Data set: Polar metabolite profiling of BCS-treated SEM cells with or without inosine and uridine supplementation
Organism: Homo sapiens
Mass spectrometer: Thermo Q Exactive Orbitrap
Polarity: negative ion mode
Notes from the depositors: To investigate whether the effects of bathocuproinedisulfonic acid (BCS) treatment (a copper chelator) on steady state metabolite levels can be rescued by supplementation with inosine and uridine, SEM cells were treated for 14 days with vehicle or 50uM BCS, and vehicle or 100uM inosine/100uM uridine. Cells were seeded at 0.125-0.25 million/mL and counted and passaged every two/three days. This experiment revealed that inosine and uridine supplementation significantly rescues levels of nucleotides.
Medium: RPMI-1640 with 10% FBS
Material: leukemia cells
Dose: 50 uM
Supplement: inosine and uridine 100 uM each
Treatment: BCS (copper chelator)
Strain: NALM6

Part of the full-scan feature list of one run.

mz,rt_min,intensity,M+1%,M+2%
94.981,0.14,4.1e6,-,-
94.981,0.36,4.0e6,-,-
94.981,0.86,3.8e6,-,-
94.981,1.36,3.4e6,1,-
94.981,1.73,3.9e6,-,-
883.539,1.79,2.0e6,-,-
255.233,1.87,1.4e7,19,2
283.264,1.87,1.1e7,20,-
227.202,1.95,3.3e6,-,-
885.554,1.96,8.1e6,45,20
820.574,1.96,3.3e6,-,-
378.986,1.96,2.2e6,-,-
420.033,1.96,2.2e6,-,-
788.549,1.98,3.9e6,44,12
766.544,1.98,3.3e6,-,-
94.114,2.00,4.8e6,-,-
276.987,2.00,3.2e6,26,-
259.984,2.00,2.0e6,-,-
422.996,2.02,6.5e8,19,8
379.006,2.02,5.9e8,16,8
226.018,2.02,1.6e8,9,5
153.998,2.02,1.0e8,6,5
333.014,2.02,7.7e7,17,10
306.985,2.02,5.2e7,11,10
350.975,2.02,4.6e7,14,10
242.013,2.02,3.0e7,10,5
152.990,2.02,1.4e7,7,8
332.006,2.02,8.7e6,-,-
454.968,2.02,7.3e6,23,14
408.981,2.02,6.4e6,20,17
349.009,2.02,6.2e6,20,13
180.013,2.02,3.6e6,-,-
275.979,2.02,3.4e6,-,-
260.992,2.02,3.3e6,20,-
151.982,2.02,2.0e6,-,-
847.005,2.04,1.0e8,41,27
364.990,2.04,5.1e6,19,20
265.029,2.04,4.7e6,21,-
832.987,2.04,2.4e6,44,30
347.034,2.06,2.5e6,-,-
224.003,2.06,2.3e6,-,-
157.124,2.10,3.9e6,15,-
374.245,2.14,2.1e6,-,-
242.177,2.17,1.3e7,17,-
192.050,2.17,5.7e6,14,7
333.091,2.17,4.4e6,16,-
258.008,2.17,2.6e6,-,-
228.161,2.21,3.6e6,15,-
129.057,2.37,3.9e6,8,-
135.058,2.39,1.6e7,8,-
155.987,2.40,9.2e6,7,32
703.998,2.40,4.4e6,31,15
236.003,2.40,3.2e6,11,-
199.976,2.40,2.0e6,13,29
661.057,2.42,2.3e6,34,-
161.037,2.42,2.2e6,9,-
259.031,2.50,1.3e7,28,-
646.987,2.63,6.6e6,-,-
135.058,2.67,4.5e6,-,-
94.981,2.69,3.8e6,-,-
178.993,2.75,1.3e7,8,5
148.995,2.75,8.1e6,7,-
110.992,2.83,5.3e6,-,-
138.987,2.83,3.5e6,-,-
458.909,2.88,1.2e7,18,20
427.940,2.94,3.7e7,-,-
110.992,2.94,1.5e7,-,-
338.957,2.98,7.1e6,-,-
428.932,3.00,2.9e7,17,-
122.993,3.00,1.5e7,-,-
365.975,3.00,7.9e6,16,11
138.021,3.00,3.7e6,-,-
123.010,3.00,2.3e6,-,-
426.937,3.02,2.2e8,-,-
818.972,3.02,3.2e6,40,28
228.951,3.04,1.4e7,-,-
292.964,3.04,1.2e7,-,-
139.990,3.04,6.6e6,-,-
289.954,3.04,3.0e6,-,-
184.962,3.06,7.3e7,-,-
154.964,3.06,3.1e7,8,10
126.969,3.06,1.3e7,-,-
291.956,3.06,2.0e6,-,-
430.928,3.06,1.9e6,-,-
142.964,3.08,3.5e6,-,-
122.992,3.09,3.0e7,-,-
822.912,3.11,8.2e6,42,31
185.965,3.11,4.7e6,-,-
382.947,3.11,4.5e6,-,-
410.960,3.13,4.3e6,-,-
186.958,3.15,7.3e6,9,-
152.985,3.15,2.1e6,-,-
218.104,3.17,2.1e6,-,-
153.990,3.17,2.1e6,-,-
395.167,3.17,1.9e6,-,-
94.996,3.19,2.9e6,-,-
87.996,3.19,2.2e6,-,-
136.005,3.25,2.1e6,-,-
306.967,3.27,3.4e6,-,-
106.997,3.29,3.4e6,-,-
262.983,3.29,2.0e6,-,-
110.993,3.30,4.0e7,-,-
107.992,3.30,6.7e6,-,-
234.985,3.30,2.4e6,-,-
257.866,3.32,2.2e6,-,-
87.996,3.36,3.3e6,-,-
110.992,3.38,4.6e7,-,-
151.982,3.38,6.2e6,-,-
94.996,3.38,3.8e6,-,-
106.997,3.40,4.1e6,-,-
197.978,3.40,3.3e6,-,-
138.981,3.42,2.9e6,-,-
243.985,3.44,2.8e6,-,-
138.969,3.44,2.7e6,-,-
139.991,3.46,2.4e7,-,-
257.955,3.46,3.9e6,-,-
126.987,3.46,1.9e6,-,-
129.021,3.48,5.6e6,-,-
197.481,3.48,5.2e6,-,-
258.003,3.48,4.5e6,-,-
124.988,3.48,3.7e6,-,-
395.007,3.48,2.9e6,-,-
260.969,3.50,2.0e6,-,-
110.992,3.52,5.2e7,-,-
168.985,3.52,8.8e6,-,-
107.992,3.53,7.6e6,-,-
94.996,3.53,4.2e6,-,-
258.008,3.53,4.1e6,-,-
257.951,3.53,3.5e6,-,-
306.971,3.53,3.0e6,-,-
153.990,3.55,3.1e6,-,-
394.923,3.55,2.9e6,-,-
207.983,3.55,2.0e6,-,-
257.866,3.57,5.0e6,-,-
395.995,3.57,2.4e6,-,-
259.970,3.59,4.8e6,-,-
138.992,3.59,3.0e6,-,-
228.997,3.59,2.9e6,-,-
168.047,3.59,2.2e6,-,-
231.990,3.61,3.0e7,-,-
87.885,3.61,1.6e7,-,-
257.870,3.61,7.8e6,-,-
258.095,3.61,6.9e6,-,-
305.970,3.61,5.5e6,-,-
229.959,3.61,5.3e6,-,-
94.996,3.61,5.0e6,-,-
155.977,3.61,2.4e6,-,-
257.938,3.61,2.2e6,-,-
141.986,3.61,2.2e6,-,-
198.003,3.63,3.8e6,-,-
259.963,3.63,2.1e6,-,-
382.947,3.63,1.9e6,-,-
162.003,3.65,5.3e6,-,-
123.996,3.65,5.2e6,-,-
394.763,3.65,3.9e6,-,-
153.990,3.65,3.3e6,-,-
232.993,3.67,4.8e6,-,-
82.996,3.67,2.8e6,-,-
110.992,3.69,5.1e7,-,-
171.989,3.69,7.7e6,-,-
206.991,3.69,2.8e6,-,-
353.974,3.69,2.4e6,-,-
235.978,3.69,2.3e6,-,-
164.019,3.71,2.7e6,-,-
138.982,3.71,2.5e6,-,-
305.978,3.71,2.4e6,-,-
106.997,3.73,5.6e6,-,-
139.991,3.75,2.9e7,-,-
112.988,3.75,3.9e6,-,-
394.749,3.75,3.5e6,-,-
138.993,3.75,3.2e6,-,-
286.971,3.75,1.9e6,-,-
122.992,3.76,5.7e7,-,-
153.994,3.76,1.5e7,-,-
170.996,3.76,9.3e6,-,-
230.982,3.76,9.0e6,-,-
177.980,3.76,4.6e6,-,-
352.981,3.76,3.3e6,-,-
395.014,3.76,2.8e6,-,-
88.106,3.76,2.6e6,-,-
260.987,3.78,2.6e7,9,-
212.018,3.78,2.7e6,-,-
257.874,3.80,6.5e6,-,-
395.173,3.80,4.8e6,-,-
123.987,3.80,3.3e6,-,-
307.128,3.80,2.0e6,-,-
258.998,3.82,3.1e6,-,-
139.991,3.84,2.7e7,-,-
306.971,3.84,6.1e6,-,-
234.970,3.84,3.2e6,-,-
168.047,3.84,2.9e6,-,-
110.992,3.86,5.1e7,-,-
233.977,3.86,2.4e6,-,-
139.024,3.86,2.4e6,-,-
258.087,3.88,3.7e6,-,-
164.990,3.88,3.6e6,-,-
257.959,3.90,5.0e6,-,-
394.923,3.90,3.8e6,-,-
258.027,3.90,2.0e6,-,-
214.996,3.92,3.2e6,-,-
395.995,3.92,3.0e6,-,-
164.073,3.92,2.1e6,-,-
395.169,3.94,4.3e6,-,-
122.993,3.96,4.7e7,-,-
199.983,3.96,8.3e6,-,-
304.978,3.96,8.0e6,25,-
188.985,3.96,2.6e6,-,-
395.021,3.96,2.5e6,-,-
151.995,3.96,2.4e6,-,-
257.993,3.98,2.1e7,-,-
242.982,3.98,1.8e7,-,-
212.984,3.98,5.5e6,-,-
395.180,3.98,4.0e6,-,-
258.011,3.98,3.6e6,-,-
205.975,3.98,2.9e6,-,-
241.974,3.98,2.2e6,-,-
87.885,3.99,2.0e7,-,-
245.982,3.99,1.1e7,-,-
258.090,3.99,7.4e6,-,-
228.979,3.99,6.2e6,-,-
175.011,3.99,5.9e6,-,-
202.988,3.99,2.9e6,-,-
140.992,3.99,2.3e6,-,-
124.995,4.01,1.2e7,-,-
226.009,4.01,5.7e6,-,-
257.955,4.01,5.1e6,-,-
394.915,4.01,3.8e6,-,-
394.763,4.01,3.3e6,-,-
229.016,4.01,2.4e6,-,-
217.987,4.03,1.0e7,-,-
258.003,4.03,5.1e6,-,-
228.009,4.03,2.8e6,-,-
138.987,4.05,4.3e8,7,-
152.990,4.05,2.3e8,-,-
230.990,4.05,3.5e7,-,-
257.970,4.05,1.7e7,-,-
172.024,4.05,9.9e6,-,-
256.974,4.05,5.1e6,-,-
111.996,4.05,3.9e6,-,-
173.007,4.05,2.6e6,-,-
154.995,4.05,2.3e6,-,-
202.014,4.05,2.0e6,-,-
350.975,4.07,1.6e8,15,-
197.987,4.07,1.5e8,-,-
169.993,4.07,1.4e8,-,-
257.967,4.07,2.4e7,-,-
233.982,4.07,1.8e7,-,-
213.992,4.07,1.7e7,-,-
204.979,4.07,9.2e6,-,-
258.000,4.07,8.9e6,-,-
201.002,4.07,5.8e6,-,-
134.008,4.07,3.5e6,-,-
207.983,4.07,2.5e6,-,-
259.963,4.07,2.1e6,-,-
273.969,4.07,2.0e6,-,-
122.993,4.09,5.0e7,-,-
138.021,4.09,2.6e7,-,-
171.016,4.09,6.0e6,-,-
258.008,4.09,5.5e6,-,-
262.983,4.09,3.3e6,-,-
395.015,4.09,3.0e6,-,-
198.991,4.13,1.3e7,-,-
151.982,4.13,9.9e6,-,-
244.973,4.13,8.9e6,-,-
135.987,4.13,7.3e6,-,-
152.986,4.15,2.9e6,-,-
189.980,4.15,2.7e6,-,-
121.000,4.15,2.2e6,-,-
257.939,4.15,2.0e6,-,-
274.980,4.17,8.7e6,-,-
277.975,4.17,7.5e6,-,-
278.983,4.17,2.6e6,-,-
257.981,4.19,3.2e9,14,10
229.987,4.19,2.8e8,-,-
275.979,4.19,6.5e7,-,-
110.992,4.19,4.9e7,-,-
232.974,4.19,2.7e7,-,-
231.983,4.19,2.5e7,-,-
200.018,4.19,2.5e7,-,-
140.983,4.19,2.1e7,-,-
199.011,4.19,1.8e7,-,-
309.984,4.19,8.4e6,-,-
203.995,4.19,8.3e6,-,-
261.974,4.19,5.3e6,-,-
152.985,4.19,3.2e6,-,-
205.987,4.20,2.0e7,-,-
352.971,4.20,1.7e7,-,-
228.013,4.20,1.5e7,-,-
215.995,4.20,7.6e6,-,-
94.996,4.20,5.6e6,-,-
262.988,4.20,3.6e6,-,-
106.997,4.22,5.3e6,-,-
258.011,4.22,3.6e6,-,-
395.994,4.22,3.0e6,-,-
243.985,4.22,2.7e6,-,-
87.885,4.24,2.6e7,-,-
257.995,4.24,2.3e7,-,-
227.005,4.24,1.9e7,-,-
257.955,4.24,4.3e6,-,-
174.003,4.24,4.1e6,-,-
138.993,4.24,3.5e6,-,-
395.167,4.24,3.2e6,-,-
141.986,4.24,2.3e6,-,-
201.997,4.24,2.2e6,-,-
305.978,4.24,1.9e6,-,-
260.992,4.26,3.4e7,21,-
261.980,4.26,2.8e7,-,-
88.106,4.26,3.5e6,-,-
303.974,4.28,5.1e7,-,-
398.956,4.28,6.8e6,-,-
188.985,4.28,2.4e6,-,-
257.936,4.28,2.0e6,-,-
174.985,4.30,2.4e7,-,-
189.993,4.32,3.5e6,-,-
154.986,4.34,1.4e7,-,-
193.008,4.34,1.0e7,-,-
306.967,4.34,6.2e6,-,-
175.983,4.34,3.6e6,-,-
260.980,4.36,3.7e7,-,-
196.980,4.36,3.3e7,-,-
107.992,4.36,7.5e6,-,-
124.000,4.36,7.4e6,-,-
106.997,4.36,5.5e6,-,-
175.487,4.36,5.1e6,-,-
353.974,4.36,2.8e6,-,-
78.906,4.36,2.0e6,-,-
216.979,4.38,8.6e6,-,-
138.990,4.38,5.9e6,-,-
200.014,4.38,2.3e6,-,-
233.977,4.38,2.0e6,-,-
257.874,4.40,5.5e6,-,-
394.923,4.40,4.3e6,-,-
232.986,4.42,3.8e6,-,-
110.992,4.43,5.1e7,-,-
87.885,4.43,3.1e7,-,-
394.992,4.43,2.1e7,-,-
394.930,4.43,8.1e6,-,-
308.990,4.43,7.7e6,-,-
395.174,4.43,6.3e6,-,-
225.997,4.43,4.0e6,-,-
88.107,4.43,3.9e6,-,-
258.008,4.43,3.3e6,-,-
790.941,4.45,6.5e8,-,-
792.939,4.45,1.6e8,-,-
394.986,4.45,1.5e7,-,-
184.023,4.45,3.3e6,-,-
88.108,4.45,2.2e6,-,-
153.998,4.47,2.9e8,-,-
276.988,4.47,2.8e7,-,-
176.985,4.47,2.0e6,-,-
139.987,4.49,3.5e6,-,-
308.981,4.51,5.1e7,-,-
185.970,4.51,6.2e6,-,-
152.985,4.51,3.2e6,-,-
200.984,4.51,1.9e6,-,-
793.941,4.53,4.7e7,-,-
155.994,4.55,1.5e7,-,-
201.993,4.55,5.5e6,-,-
795.939,4.55,5.0e6,-,-
94.996,4.55,4.8e6,-,-
257.955,4.55,4.5e6,-,-
395.007,4.55,4.5e6,-,-
394.761,4.55,4.0e6,-,-
87.885,4.57,3.0e7,-,-
155.001,4.57,2.3e7,-,-
395.168,4.57,4.2e6,-,-
154.998,4.57,3.4e6,-,-
202.988,4.57,3.4e6,-,-
153.990,4.57,3.1e6,-,-
394.965,4.59,3.0e9,16,9
154.986,4.59,1.1e7,-,-
98.743,4.59,6.4e6,-,-
321.985,4.59,5.4e6,-,-
257.866,4.59,4.3e6,-,-
306.985,4.61,5.6e8,13,-
87.883,4.61,9.3e6,-,-
394.756,4.61,6.1e6,-,-
277.996,4.61,5.1e6,-,-
258.096,4.61,2.8e6,-,-
141.986,4.61,2.3e6,-,-
791.944,4.63,2.3e8,-,-
138.021,4.63,2.5e7,-,-
87.997,4.63,9.3e6,-,-
226.009,4.63,4.6e6,-,-
394.748,4.63,3.8e6,-,-
584.977,4.63,3.2e6,-,-
794.938,4.65,1.6e7,-,-
398.967,4.65,6.2e6,-,-
395.181,4.65,3.9e6,-,-
257.951,4.65,3.5e6,-,-
262.983,4.65,2.8e6,-,-
167.989,4.65,1.9e6,-,-
201.022,4.66,3.6e6,-,-
214.988,4.66,3.4e6,-,-
278.983,4.66,2.8e6,-,-
273.976,4.68,6.2e7,-,-
110.992,4.68,5.3e7,-,-
153.994,4.68,1.5e7,13,-
151.982,4.68,8.9e6,-,-
258.093,4.68,7.4e6,-,-
